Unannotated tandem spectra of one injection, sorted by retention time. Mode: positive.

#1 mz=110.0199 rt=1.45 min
72.938 32
77.999 11
87.004 100
96.009 10

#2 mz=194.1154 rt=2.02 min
58.065 15
70.942 1
71.952 11
107.049 2
111.968 6
112.978 6
130.015 1
130.989 6
135.044 54
136.047 2
147.172 1
154.929 1
194.117 100

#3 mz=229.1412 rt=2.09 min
159.922 7
229.141 100

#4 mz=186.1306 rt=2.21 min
61.011 31
74.097 20
79.021 42
88.022 44
93.037 93
95.016 24
122.964 44
142.088 18
145.104 29
163.115 100
164.949 21

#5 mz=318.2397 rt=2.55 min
79.938 6
87.006 6
195.911 8
198.854 9
238.218 7
244.858 9
254.843 10
272.854 39
275.326 10
318.241 100

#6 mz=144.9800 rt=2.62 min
62.929 18
103.955 13
121.966 100
122.019 2
122.970 1
144.982 4

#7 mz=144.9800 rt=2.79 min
62.929 20
103.955 14
121.966 100
122.969 2
144.982 3

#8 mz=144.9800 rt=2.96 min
62.929 24
103.955 15
120.965 1
121.966 100
122.969 1
144.982 3

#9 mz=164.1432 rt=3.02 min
72.937 4
113.964 13
123.012 15
131.974 5
164.143 100

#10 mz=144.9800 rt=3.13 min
62.929 19
103.955 13
120.965 3
121.966 100
144.982 3

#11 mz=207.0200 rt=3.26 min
74.954 3
115.964 100
133.974 33
153.092 2
156.991 3
165.113 4
165.991 6
184.001 16

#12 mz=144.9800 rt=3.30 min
62.929 19
80.940 1
103.955 12
120.965 8
121.966 100
144.982 1

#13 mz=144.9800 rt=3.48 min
62.929 19
103.955 11
120.965 6
121.966 100
122.964 2
144.982 2

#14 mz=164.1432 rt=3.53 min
71.008 3
123.012 18
164.143 100

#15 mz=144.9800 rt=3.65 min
62.929 16
65.891 1
103.955 10
120.965 5
121.966 100
144.982 2

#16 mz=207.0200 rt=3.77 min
115.964 100
116.972 4
133.974 36
165.991 5
184.002 12
192.154 3

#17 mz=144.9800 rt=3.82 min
62.929 18
103.955 12
120.965 6
121.966 100
122.964 2

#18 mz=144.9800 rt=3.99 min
61.928 1
62.929 18
72.936 1
103.955 11
117.034 1
120.965 7
121.966 100
127.075 1
127.089 1
144.982 1

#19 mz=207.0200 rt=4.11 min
89.874 2
92.883 2
115.964 100
116.972 4
133.975 38
146.913 2
154.112 3
156.991 4
165.991 5
184.002 16

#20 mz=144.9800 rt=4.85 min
62.929 19
80.939 1
103.955 13
121.966 100
122.970 1
144.982 4

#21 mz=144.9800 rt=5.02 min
62.929 20
80.939 1
103.955 12
121.966 100
122.970 2
144.982 3

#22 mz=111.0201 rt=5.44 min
70.065 100
80.998 41
83.961 48

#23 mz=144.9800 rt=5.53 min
62.929 20
103.955 13
121.966 100
122.970 1
144.982 4

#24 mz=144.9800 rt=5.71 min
62.929 18
103.955 15
121.966 100
122.970 2
144.982 3

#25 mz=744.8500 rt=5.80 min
64.978 54
91.914 3
124.065 3
200.952 100
336.927 19
404.918 6
515.945 4

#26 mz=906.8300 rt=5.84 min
52.962 5
90.977 59
158.964 69
226.951 100
313.207 7
362.923 11
366.382 8

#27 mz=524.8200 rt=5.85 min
92.886 3
184.847 4
184.889 100
185.890 5
252.876 55
265.026 4
277.750 4
320.864 30
349.233 4
388.851 4
459.864 4

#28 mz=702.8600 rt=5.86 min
90.977 59
124.122 2
158.964 55
183.937 2
226.951 100
362.924 13

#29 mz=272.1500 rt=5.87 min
62.037 3
68.095 3
84.045 5
124.087 19
148.087 43
149.072 7
188.189 4
189.113 7
213.114 13
230.140 28
231.124 21
255.123 4
272.148 100

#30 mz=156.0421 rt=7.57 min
58.066 2
72.937 79
73.938 5
74.097 14
74.938 3
90.948 22
97.028 4
108.958 2
112.052 3
113.964 100
114.965 15
115.964 19
130.063 14
131.974 45
132.959 3
132.976 5
133.975 3
156.042 78

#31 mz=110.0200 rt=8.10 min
67.055 7
72.937 9
87.004 100
90.948 8
105.004 11

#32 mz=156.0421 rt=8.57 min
56.965 3
68.891 3
72.937 69
73.938 6
74.097 16
74.938 5
90.948 27
97.029 3
108.910 3
113.964 100
114.965 13
115.964 15
130.063 10
131.974 33
132.977 4
133.974 4
156.042 91

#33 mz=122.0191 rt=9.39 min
59.066 1
60.987 1
62.929 1
72.937 1
78.997 4
80.993 1
83.062 1
84.960 1
97.007 22
99.003 4
104.009 2
116.966 3
120.023 1
122.019 100

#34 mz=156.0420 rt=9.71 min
58.066 3
72.937 87
73.938 12
74.097 25
74.938 4
88.866 3
90.948 22
97.028 4
102.091 3
113.963 98
114.965 14
115.964 20
130.063 15
131.974 38
132.976 4
156.042 100

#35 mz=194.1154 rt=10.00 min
58.066 13
71.952 10
81.039 1
91.963 1
107.049 2
110.935 1
111.968 3
112.978 3
129.979 1
130.988 1
135.044 38
136.047 1
149.060 1
159.808 1
194.116 100

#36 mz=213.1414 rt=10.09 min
93.084 2
99.125 2
129.047 24
131.027 2
131.930 3
145.043 37
149.940 13
179.100 7
195.131 22
197.110 12
213.142 100

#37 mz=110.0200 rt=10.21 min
67.055 4
71.930 1
72.937 5
77.999 9
81.070 2
86.006 2
87.004 100
88.004 2
90.948 3
96.009 12
97.009 2

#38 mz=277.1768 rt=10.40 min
53.014 4
61.893 4
69.051 4
70.090 4
78.009 4
90.977 18
104.956 4
114.961 4
120.872 4
265.179 4
277.177 100

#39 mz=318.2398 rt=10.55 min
133.862 5
154.949 4
201.925 4
203.956 4
244.859 6
254.843 9
272.854 30
318.240 100

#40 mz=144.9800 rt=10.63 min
62.929 19
103.955 12
121.966 100
122.970 1
144.982 3

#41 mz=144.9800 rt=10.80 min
62.929 18
103.955 11
121.966 100
122.970 1
144.982 4

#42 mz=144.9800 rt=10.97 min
62.929 19
103.956 11
120.965 1
121.966 100
144.982 4

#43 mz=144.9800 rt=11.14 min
62.929 20
103.955 12
120.965 3
121.966 100
144.982 3

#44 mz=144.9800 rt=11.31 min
62.929 21
80.940 1
103.955 13
120.965 1
121.966 100
144.982 3

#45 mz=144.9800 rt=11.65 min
62.929 20
103.955 12
120.965 5
121.966 100
122.963 1
131.963 2
144.982 2

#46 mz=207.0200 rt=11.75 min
115.964 100
116.972 4
133.974 34
156.991 3
165.991 4
184.001 15

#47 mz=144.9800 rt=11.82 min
62.929 17
103.955 13
120.965 2
121.966 100
122.964 1
144.982 3

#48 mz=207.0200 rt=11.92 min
57.974 3
115.964 100
133.974 31
165.991 3
184.001 11
187.908 3

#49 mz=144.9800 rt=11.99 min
62.929 17
103.955 13
120.965 2
121.966 100
122.964 2
144.982 2

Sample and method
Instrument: Q Exactive
Study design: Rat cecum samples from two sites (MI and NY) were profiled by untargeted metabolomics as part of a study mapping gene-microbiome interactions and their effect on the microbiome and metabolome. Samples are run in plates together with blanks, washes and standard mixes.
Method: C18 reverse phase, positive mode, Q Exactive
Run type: blank
Project: CMI - SEED - Cecum Metabolomics
Tags: rat, cecum, SEED, CMI
